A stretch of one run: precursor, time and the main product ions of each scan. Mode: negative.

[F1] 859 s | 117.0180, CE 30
70.0113|1.000
73.0277|0.687
99.9243|0.234

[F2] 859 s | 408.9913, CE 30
408.2824|0.683
408.9838|1.000
409.1049|0.185
409.2855|0.155
516.3422|0.108
694.2131|0.141
1508.7999|0.127
1613.3286|0.148
4757.2266|0.162
5095.7798|0.157

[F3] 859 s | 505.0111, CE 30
71.9796|0.182
158.9228|0.104
295.3138|0.119
340.9817|1.000
341.9870|0.173
360.9909|0.600
376.9808|0.118
380.9976|0.371
404.9767|0.120
424.9913|0.287

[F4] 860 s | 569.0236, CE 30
70.9896|0.224
354.9980|0.191
364.9840|0.843
378.9812|0.292
384.9913|1.000
404.9968|0.726
424.9996|0.462
448.9892|0.205
468.9895|0.209
509.2927|0.145

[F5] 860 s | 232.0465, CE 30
86.0085|0.030
87.0051|0.051
99.9243|0.018
101.0211|0.029
102.0037|0.038
102.9997|0.014
115.9193|0.019
187.0430|0.018
210.9992|0.011
232.0474|1.000

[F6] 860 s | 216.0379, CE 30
85.0125|0.027
86.0086|0.108
87.0051|0.035
113.0030|0.020
143.0348|0.027
171.0303|0.082
194.9862|0.022
197.0031|0.026
199.0230|0.057
216.0385|1.000

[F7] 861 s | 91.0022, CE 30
71.1379|1.000
79.3884|0.448
82.4724|0.467
86.7042|0.437

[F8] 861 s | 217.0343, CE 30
86.0085|0.062
87.0051|0.068
130.0166|0.008
143.0364|0.011
144.0309|0.029
171.0308|0.032
172.0273|0.103
199.0220|0.026
200.0204|0.029
217.0329|1.000

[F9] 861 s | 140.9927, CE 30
68.7373|0.853
72.9585|0.868
96.3016|1.000

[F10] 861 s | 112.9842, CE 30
68.9943|1.000
85.9767|0.021
93.0474|0.021
112.9837|0.049

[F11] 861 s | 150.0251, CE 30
104.0195|0.715
105.0159|1.000
129.0198|0.058
130.0165|0.362
131.0122|0.534

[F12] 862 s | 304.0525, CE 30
130.0165|0.186
172.0296|0.136
173.0268|0.791
174.0223|1.000
175.0194|0.211
243.0307|0.121
244.9830|0.124
261.0409|0.192
286.0410|0.454
287.0392|0.635

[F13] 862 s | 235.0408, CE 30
102.0036|0.199
102.9997|1.000
159.0083|0.166
188.0384|0.217
189.0361|0.458
194.9862|0.155
214.9939|0.352
217.0364|0.392
218.0309|0.717
235.0433|0.165

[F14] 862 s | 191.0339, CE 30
58.9931|0.157
87.9239|0.055
102.9471|1.000
103.9186|0.062
105.0158|0.057
111.0074|0.042
130.0167|0.108
131.0123|0.034
146.9371|0.369
170.9852|0.075

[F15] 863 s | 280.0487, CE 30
130.0154|0.645
131.0121|1.000
133.0076|0.133
148.0262|0.401
149.0232|0.644
218.0311|0.767
219.0259|0.517
238.9922|0.220
240.9882|0.262
260.9996|0.216

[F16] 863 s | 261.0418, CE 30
129.0198|0.270
130.0166|1.000
131.0122|0.615
216.0383|0.030
217.0328|0.171
218.0308|0.240
219.0270|0.033
243.0306|0.091
244.0255|0.092
261.0432|0.101

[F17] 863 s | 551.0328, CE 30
340.9814|0.433
346.9949|0.868
364.9799|0.203
366.9987|1.000
387.0085|0.710
406.9706|0.207
410.9872|0.234
424.9913|0.203
430.9956|0.257
450.9993|0.334

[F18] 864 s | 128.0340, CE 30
59.9475|0.368
70.4576|0.989
89.6238|0.375
123.5262|0.367
128.0344|1.000

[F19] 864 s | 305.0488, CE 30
130.0151|0.149
131.0123|0.125
173.0271|0.341
174.0222|1.000
175.0193|0.482
261.0441|0.102
262.0385|0.151
264.9875|0.104
287.0396|0.503
288.0336|0.403

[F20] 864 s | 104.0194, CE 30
58.7497|1.000
59.2202|0.938
67.4429|0.963
83.4580|0.993

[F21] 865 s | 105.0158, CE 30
53.9367|0.521
59.7371|0.512
66.7418|0.569
67.4981|0.492
72.1461|1.000
75.7523|0.550
80.5736|0.549
87.6258|0.672

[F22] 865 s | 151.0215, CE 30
104.0197|0.163
105.0158|1.000
130.0152|0.109
131.0122|0.370

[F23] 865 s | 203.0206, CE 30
129.0199|0.074
130.0167|0.184
157.0151|0.338
158.0108|1.000
160.0275|0.021

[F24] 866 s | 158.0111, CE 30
70.9975|0.029
86.9921|0.026
92.9947|0.045
102.9868|0.085
113.0019|0.027
114.9873|0.113
129.0198|0.076
130.0153|1.000
131.0123|0.904
158.0108|0.202

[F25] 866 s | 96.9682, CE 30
78.9574|1.000
79.9556|0.053

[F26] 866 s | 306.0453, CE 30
130.0163|0.162
131.0120|0.220
174.0240|0.961
175.0191|1.000
244.0292|0.122
262.0382|0.200
266.9856|0.127
287.0391|0.242
288.0331|0.633
289.0327|0.206

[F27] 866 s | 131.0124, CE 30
65.8469|0.756
67.3736|0.667
72.9603|1.000
97.5460|0.729
124.2377|0.675

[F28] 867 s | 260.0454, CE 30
128.0234|0.054
129.0198|0.573
130.0166|1.000
131.0123|0.288
216.0383|0.101
217.0358|0.238
218.0311|0.095
242.0343|0.071
243.0306|0.131
260.0465|0.072

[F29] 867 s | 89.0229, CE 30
52.9240|0.063
56.5437|0.066
69.8729|0.491
86.1084|0.070
89.0232|1.000

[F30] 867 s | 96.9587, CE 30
78.9574|0.832
79.9556|0.054
96.9584|1.000

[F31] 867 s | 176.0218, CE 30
92.9945|0.131
113.0006|0.201
118.9646|0.164
130.0166|0.124
131.0137|0.109
146.9608|1.000
147.9630|0.043
154.9915|0.058
160.9758|0.083
176.0206|0.064

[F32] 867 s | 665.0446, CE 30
414.9833|0.290
420.9894|0.399
425.3905|0.179
440.9902|0.770
459.0080|0.228
461.0002|1.000
481.0099|0.791
501.0121|0.383
521.0143|0.269
547.5474|0.183

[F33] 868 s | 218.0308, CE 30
86.0084|0.025
87.0051|0.065
135.0056|0.005
144.0313|0.024
145.0285|0.020
172.0275|0.060
173.0243|0.063
200.0188|0.019
201.0158|0.013
218.0310|1.000

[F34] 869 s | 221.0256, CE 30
89.0041|0.208
130.0166|0.056
131.0123|0.189
145.0284|0.077
154.9912|0.122
174.0239|0.331
175.0189|1.000
176.0173|0.121
191.0140|0.088
203.0148|0.042

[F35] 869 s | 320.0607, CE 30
131.0123|0.396
174.0241|0.804
175.0193|1.000
188.0393|0.538
189.0358|0.618
254.9864|0.287
278.9885|0.296
288.0338|0.362
301.0520|0.291
302.0508|0.692

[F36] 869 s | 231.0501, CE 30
86.0084|0.059
87.0051|0.044
99.9243|0.032
100.0248|0.030
101.0209|0.025
116.9273|0.016
182.9878|0.021
190.9915|0.019
210.9992|0.035
231.0515|1.000

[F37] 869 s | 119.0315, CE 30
53.0861|0.235
56.5240|0.212
60.5663|0.255
64.3852|0.258
69.5234|0.252
70.6746|1.000
72.6151|0.236
97.2060|0.326
97.7162|0.301
110.4405|0.262

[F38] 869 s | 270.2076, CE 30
204.9881|0.016
209.1910|0.162
210.1933|0.011
210.9992|0.010
226.2185|0.014
250.9942|0.009
252.1987|0.029
253.1810|0.310
254.1850|0.024
270.2070|1.000

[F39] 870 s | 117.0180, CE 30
53.2420|0.199
73.0283|1.000
93.5492|0.183
99.9243|0.181

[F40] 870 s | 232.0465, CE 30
86.0085|0.025
87.0050|0.062
100.0248|0.021
101.0210|0.032
102.0036|0.033
102.9997|0.013
115.9193|0.025
187.0430|0.017
214.0376|0.014
232.0474|1.000

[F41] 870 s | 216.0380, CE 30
85.0125|0.028
86.0084|0.099
87.0051|0.045
130.0152|0.019
143.0348|0.024
171.0305|0.090
197.0031|0.022
198.0274|0.023
199.0223|0.067
216.0385|1.000

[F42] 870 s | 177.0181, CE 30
92.9945|1.000
113.0007|0.932
130.0166|0.200
131.0137|0.469
132.0120|0.803
156.9909|0.132
177.0172|0.499

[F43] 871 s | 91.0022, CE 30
56.9280|0.263
70.6414|1.000
81.5636|0.305

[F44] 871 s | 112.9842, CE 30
59.3506|0.026
68.9942|1.000
71.1339|0.042
108.9930|0.021
112.9848|0.060

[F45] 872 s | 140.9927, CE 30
59.5318|0.981
62.1165|0.983
76.7489|1.000
82.5634|0.900
138.0944|0.911

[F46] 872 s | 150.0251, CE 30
104.0194|0.578
105.0157|1.000
130.0164|0.253
131.0123|0.407
133.9157|0.034

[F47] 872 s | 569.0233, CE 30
364.9865|0.597
378.9812|0.367
383.0017|0.175
384.9893|1.000
404.9927|0.780
424.9996|0.376
428.9828|0.175
468.9991|0.247
508.9985|0.178
529.0126|0.191

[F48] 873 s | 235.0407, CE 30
70.0504|0.148
102.0036|0.156
102.9998|1.000
159.0086|0.215
188.0394|0.206
189.0365|0.502
214.9953|0.271
217.0328|0.631
218.0312|0.745
235.0433|0.171

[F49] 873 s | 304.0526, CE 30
130.0166|0.174
172.0296|0.141
173.0268|0.788
174.0242|1.000
175.0193|0.174
185.0597|0.142
261.0916|0.272
264.9882|0.148
286.0405|0.374
287.0388|0.622

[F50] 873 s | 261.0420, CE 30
129.0198|0.262
130.0166|1.000
131.0123|0.619
184.0517|0.045
216.0387|0.025
217.0329|0.176
218.0311|0.240
219.0269|0.033
243.0311|0.099
244.0257|0.080

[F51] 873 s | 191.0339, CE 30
58.9932|0.140
87.9238|0.049
102.9472|1.000
103.9190|0.041
105.0158|0.050
111.0074|0.049
129.0198|0.038
130.0166|0.105
146.9372|0.347
170.9859|0.052

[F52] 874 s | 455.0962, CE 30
185.0601|0.184
261.0918|0.812
290.9867|0.120
305.0804|0.281
328.9870|0.115
349.0711|1.000
350.0760|0.179
374.9844|0.131
394.9823|0.165
414.9858|0.124

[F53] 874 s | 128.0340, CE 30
53.9611|0.246
87.9300|0.260
124.0855|0.272
128.0344|1.000

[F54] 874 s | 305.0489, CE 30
130.0164|0.132
173.0267|0.343
174.0241|1.000
175.0191|0.427
185.0594|0.228
261.0914|0.436
262.0388|0.156
286.0407|0.105
287.0393|0.518
288.0333|0.426

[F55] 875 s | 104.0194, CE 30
50.1006|1.000

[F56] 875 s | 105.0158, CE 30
56.7220|0.715
57.0836|0.756
64.9843|0.649
65.8211|0.681
72.1467|1.000
75.2260|0.832

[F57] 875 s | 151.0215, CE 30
87.8776|0.036
95.1124|0.031
102.0427|0.034
104.0196|0.134
105.0159|1.000
130.0152|0.100
131.0123|0.325

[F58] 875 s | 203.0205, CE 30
129.0198|0.063
130.0166|0.189
157.0152|0.349
158.0108|1.000
182.9878|0.022

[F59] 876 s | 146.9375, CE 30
51.0275|0.433
67.3736|0.411
71.4622|1.000
102.9472|0.403

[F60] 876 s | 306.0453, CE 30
130.0149|0.132
131.0123|0.193
174.0220|0.817
175.0192|1.000
185.0592|0.133
261.0913|0.151
262.0387|0.205
287.0394|0.226
288.0337|0.633
289.0334|0.219

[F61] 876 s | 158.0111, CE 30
92.9938|0.052
95.0096|0.034
102.9868|0.075
105.0158|0.028
113.0600|0.048
114.9874|0.105
129.0196|0.112
130.0165|0.987
131.0122|1.000
158.0108|0.302

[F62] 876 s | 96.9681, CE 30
78.9574|1.000
79.9556|0.064

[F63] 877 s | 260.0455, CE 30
128.0236|0.052
129.0198|0.619
130.0166|1.000
131.0122|0.279
216.0384|0.099
217.0328|0.279
218.0306|0.091
242.0347|0.071
243.0305|0.129
260.0460|0.083

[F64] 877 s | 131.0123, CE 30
58.7980|0.134
69.6032|1.000
71.2535|0.149
131.0123|0.158

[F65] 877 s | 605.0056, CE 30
401.0020|0.192
421.0058|0.141
440.9733|1.000
460.9797|0.653
480.9870|0.453
504.9818|0.376
525.0078|0.312
544.9921|0.192
585.0101|0.299
605.0094|0.490

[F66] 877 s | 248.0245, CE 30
173.0268|0.211
174.0241|0.898
175.0190|0.589
201.0216|0.208
202.0194|1.000
203.0144|0.699
217.0352|0.244
218.0308|0.732
219.0262|0.423
220.0295|0.165

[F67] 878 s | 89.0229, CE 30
56.5954|0.059
67.4571|0.056
72.3307|0.105
89.0225|1.000

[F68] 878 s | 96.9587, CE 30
78.9574|0.999
79.9556|0.033
96.9584|1.000

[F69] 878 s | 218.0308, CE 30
86.0085|0.026
87.0051|0.055
144.0311|0.019
145.0284|0.015
171.0302|0.006
172.0273|0.061
173.0222|0.062
200.0195|0.024
201.0158|0.012
218.0310|1.000

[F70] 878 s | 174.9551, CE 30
118.9645|0.086
146.9592|1.000
154.9915|0.048
160.9755|0.091
174.9554|0.117

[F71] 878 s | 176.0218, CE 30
92.9945|0.170
113.0008|0.170
118.9647|0.095
130.0152|0.067
131.0123|0.088
146.9594|1.000
147.9630|0.074
154.9915|0.043
160.9758|0.102
176.0213|0.144

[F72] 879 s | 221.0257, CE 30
89.0036|0.260
130.0166|0.072
131.0122|0.227
145.0287|0.114
154.9915|0.074
174.0240|0.381
175.0189|1.000
176.0184|0.073
191.0140|0.056
203.0148|0.057

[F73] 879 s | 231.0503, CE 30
86.0084|0.049
87.0051|0.039
100.0248|0.036
101.0209|0.032
115.9193|0.023
182.9855|0.017
190.9940|0.033
210.9992|0.036
213.0401|0.018
231.0515|1.000

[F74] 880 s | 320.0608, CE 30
131.0123|0.356
174.0242|0.917
175.0194|0.981
188.0394|0.447
189.0363|0.405
276.0549|0.331
288.0345|0.490
301.0520|0.404
302.0500|1.000
303.0487|0.364

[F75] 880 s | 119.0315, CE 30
70.0688|0.646
119.0337|1.000

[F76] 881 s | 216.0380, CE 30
85.0125|0.032
86.0084|0.116
87.0051|0.048
143.0348|0.033
152.9959|0.018
171.0306|0.099
197.0031|0.029
198.0274|0.019
199.0221|0.059
216.0385|1.000

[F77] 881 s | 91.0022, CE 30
54.5742|0.248
56.7143|0.319
70.6397|1.000

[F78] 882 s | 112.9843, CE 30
67.0892|0.022
68.9943|1.000
83.9388|0.022
112.9848|0.049

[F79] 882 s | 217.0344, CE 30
86.0085|0.068
87.0051|0.066
143.0348|0.015
144.0316|0.033
152.9959|0.010
171.0303|0.036
172.0273|0.093
199.0219|0.028
200.0185|0.030
217.0329|1.000

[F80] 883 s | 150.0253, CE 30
78.9847|0.051
104.0196|0.603
105.0158|1.000
130.0154|0.291
131.0122|0.447

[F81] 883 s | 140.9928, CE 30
52.1264|0.985
122.3266|0.946
127.8875|1.000

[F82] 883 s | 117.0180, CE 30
50.1642|0.181
73.0277|1.000
81.6510|0.217
99.9243|0.255

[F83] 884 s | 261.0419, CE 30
129.0198|0.268
130.0166|1.000
131.0122|0.631
216.0385|0.023
217.0356|0.160
218.0308|0.268
219.0260|0.039
243.0307|0.102
244.0289|0.087
261.0432|0.097

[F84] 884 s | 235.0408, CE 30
89.0041|0.134
102.0036|0.228
102.9997|1.000
105.0158|0.166
174.0221|0.142
188.0389|0.270
189.0360|0.585
214.9942|0.350
217.0329|0.614
218.0310|0.784

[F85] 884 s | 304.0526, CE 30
129.0198|0.135
130.0153|0.235
145.0284|0.130
173.0269|0.994
174.0242|1.000
175.0193|0.218
243.0307|0.134
261.0438|0.229
286.0414|0.490
287.0391|0.749

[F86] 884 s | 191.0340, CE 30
58.9932|0.146
87.9237|0.046
102.9472|1.000
103.9189|0.048
105.0158|0.034
111.0078|0.053
130.0164|0.091
131.0123|0.031
146.9372|0.314
170.9855|0.056

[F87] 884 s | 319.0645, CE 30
173.0269|0.358
174.0240|1.000
175.0193|0.477
188.0387|0.739
214.9942|0.384
278.9819|0.539
288.0338|0.407
298.9917|0.389
301.0531|0.662
302.0491|0.589

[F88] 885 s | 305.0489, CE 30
130.0167|0.149
131.0124|0.147
173.0269|0.383
174.0242|1.000
175.0192|0.469
261.0432|0.110
262.0388|0.146
264.9875|0.121
287.0394|0.458
288.0339|0.396

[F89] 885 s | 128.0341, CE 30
59.6864|0.184
70.1980|1.000
128.0344|0.608

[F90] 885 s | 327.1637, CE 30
72.9632|0.007
199.0063|0.014
225.1476|0.011
242.9870|0.040
266.9879|0.024
286.9934|0.009
299.1437|0.009
306.9795|0.013
327.1664|1.000

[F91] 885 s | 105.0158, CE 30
72.1159|1.000
105.0168|0.706

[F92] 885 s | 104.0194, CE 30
51.0995|0.930
56.5667|0.820
59.8802|0.873
62.2835|1.000
69.5141|0.950
72.9579|0.827
99.3057|0.806

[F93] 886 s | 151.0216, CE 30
89.9062|0.034
104.0196|0.186
105.0159|1.000
130.0166|0.113
131.0120|0.489
132.0122|0.041
151.0192|0.038

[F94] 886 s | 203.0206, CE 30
129.0198|0.075
130.0166|0.185
157.0152|0.343
158.0108|1.000

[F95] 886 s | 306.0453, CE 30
130.0165|0.151
131.0123|0.212
173.0265|0.131
174.0241|0.923
175.0191|1.000
262.0376|0.220
266.9873|0.112
287.0387|0.222
288.0336|0.684
289.0334|0.222

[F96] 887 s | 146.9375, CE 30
58.4375|0.882
60.1987|0.799
62.3035|0.819
62.9921|0.898
66.6225|0.835
87.9238|1.000

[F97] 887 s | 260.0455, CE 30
128.0235|0.061
129.0198|0.636
130.0166|1.000
131.0122|0.316
216.0383|0.116
217.0326|0.285
218.0309|0.121
242.0349|0.081
243.0304|0.141
260.0461|0.074

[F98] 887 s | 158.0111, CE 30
62.9873|0.025
86.9921|0.033
97.0644|0.036
102.9868|0.083
113.0589|0.044
114.9874|0.102
129.0199|0.147
130.0166|1.000
131.0123|0.949
158.0105|0.232

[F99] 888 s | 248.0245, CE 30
173.0269|0.177
174.0242|0.790
175.0192|0.498
201.0216|0.201
202.0198|1.000
203.0146|0.651
217.0349|0.168
218.0309|0.510
219.0265|0.361
220.0296|0.172

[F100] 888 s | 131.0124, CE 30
66.2292|0.567
71.4616|1.000
82.5144|0.506
84.5387|0.578
89.1645|0.501
103.6202|0.626
104.9485|0.509

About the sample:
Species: Homo sapiens
MS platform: Agilent 6545 QTOF
Extract: 80% methanol
Genotype: KDM2B knockdown (shKDM2B)
Material: breast cancer cells
Strain: MDA-MB-231
This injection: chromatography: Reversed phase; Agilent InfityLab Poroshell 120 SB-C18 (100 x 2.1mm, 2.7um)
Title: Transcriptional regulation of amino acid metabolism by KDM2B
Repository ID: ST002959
